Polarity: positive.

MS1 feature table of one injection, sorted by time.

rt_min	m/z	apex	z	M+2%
6.70	110.024	2.1e1	-	-
6.70	159.966	1.4e1	-	-
6.72	112.023	2.2e1	-	-
6.74	154.987	2.1e1	-	-
6.76	112.966	1.3e1	-	-
6.78	113.969	6.5e1	-	-
6.78	111.992	1.9e1	-	-
6.79	100.512	1.5e1	-	-
6.79	145.934	1.4e1	-	-
6.80	111.526	1.0e1	-	-
6.81	110.024	2.1e1	-	-
6.82	186.957	4.1e1	-	-
6.85	158.007	3.3e1	-	-
6.88	128.955	5.9e1	-	-
6.90	111.987	2.2e1	-	-
6.90	115.969	1.7e1	-	-
6.91	159.968	1.7e1	-	-
6.92	415.137	1.8e1	-	-
6.92	139.992	1.2e1	-	-
6.93	110.021	2.4e1	-	-
6.94	171.996	1.5e1	-	-
6.95	415.126	1.7e1	-	-
6.96	156.968	1.5e1	-	-
6.96	241.882	1.1e1	-	-
6.98	130.013	2.0e1	-	-
6.98	110.025	1.7e1	-	-
6.99	154.992	1.7e1	-	-
6.99	145.934	1.1e1	-	-
7.00	130.009	2.3e1	-	-
7.00	100.515	1.4e1	-	-
7.02	130.016	1.8e1	-	-
7.02	156.970	1.6e1	-	-
7.02	114.975	1.2e1	-	-
7.06	115.970	1.8e1	-	-
7.06	184.979	1.3e1	-	-
7.07	139.989	2.6e1	-	-
7.08	158.005	3.4e1	-	-
7.08	112.019	3.2e1	-	-
7.13	713.320	4.8e1	-	-
7.13	133.107	2.1e1	-	-
7.13	100.514	1.2e1	-	-
7.13	169.973	1.0e1	-	-
7.14	360.256	3.7e1	-	-
7.14	159.120	3.0e1	-	-
7.14	177.125	2.8e1	-	-
7.14	363.156	1.9e1	-	-
7.15	149.135	5.2e1	-	-
7.15	294.209	6.1e1	-	-
7.15	385.135	4.7e1	-	-
7.15	374.270	3.9e1	-	-
7.15	213.145	2.1e1	-	-
7.15	267.059	2.1e1	-	-
7.15	714.339	1.7e1	-	-
7.15	130.008	1.6e1	-	-
7.15	167.144	1.3e1	-	-
7.15	102.016	1.1e1	-	-
7.16	307.080	3.4e1	-	-
7.16	475.306	1.1e1	-	-
7.17	424.139	1.7e1	-	-
7.17	363.167	1.4e1	-	-
7.18	111.989	2.0e1	-	-
7.18	172.000	1.2e1	-	-
7.20	365.127	5.5e1	-	-
7.20	110.022	2.0e1	-	-
7.22	203.175	1.4e1	-	-
7.23	331.073	2.0e1	-	-
7.24	139.986	1.4e1	-	-
7.26	111.525	1.3e1	-	-
7.26	130.014	1.7e1	-	-
7.26	139.993	1.6e1	-	-
7.29	509.209	1.1e1	-	-
7.30	169.980	2.1e1	-	-
7.30	203.178	1.2e1	-	-
7.31	186.956	5.6e1	-	-
7.32	141.963	4.3e1	-	-
7.32	102.018	1.3e1	-	-
7.35	110.024	2.6e1	-	-
7.38	143.965	1.0e1	-	-
7.39	184.991	1.2e1	-	-
7.39	127.046	1.2e1	-	-
7.40	112.020	3.4e1	-	-
7.40	331.071	1.3e1	-	-
7.42	226.174	2.6e1	-	-
7.42	171.991	1.8e1	-	-
7.42	158.003	3.1e1	-	-
7.42	111.991	2.5e1	-	-
7.42	396.200	1.6e1	-	-
7.45	130.969	5.7e1	-	-
7.47	158.008	2.9e1	-	-
7.47	115.969	2.0e1	-	-
7.47	100.513	1.7e1	-	-
7.47	130.970	5.9e1	-	-
7.47	102.021	2.1e1	-	-
7.47	184.983	1.1e1	-	-
7.49	238.061	2.5e1	-	-
7.50	147.121	5.4e1	-	-
7.50	141.968	4.2e1	-	-
7.50	510.165	1.6e1	-	-
7.50	139.994	1.3e1	-	-
7.51	169.984	1.3e1	-	-
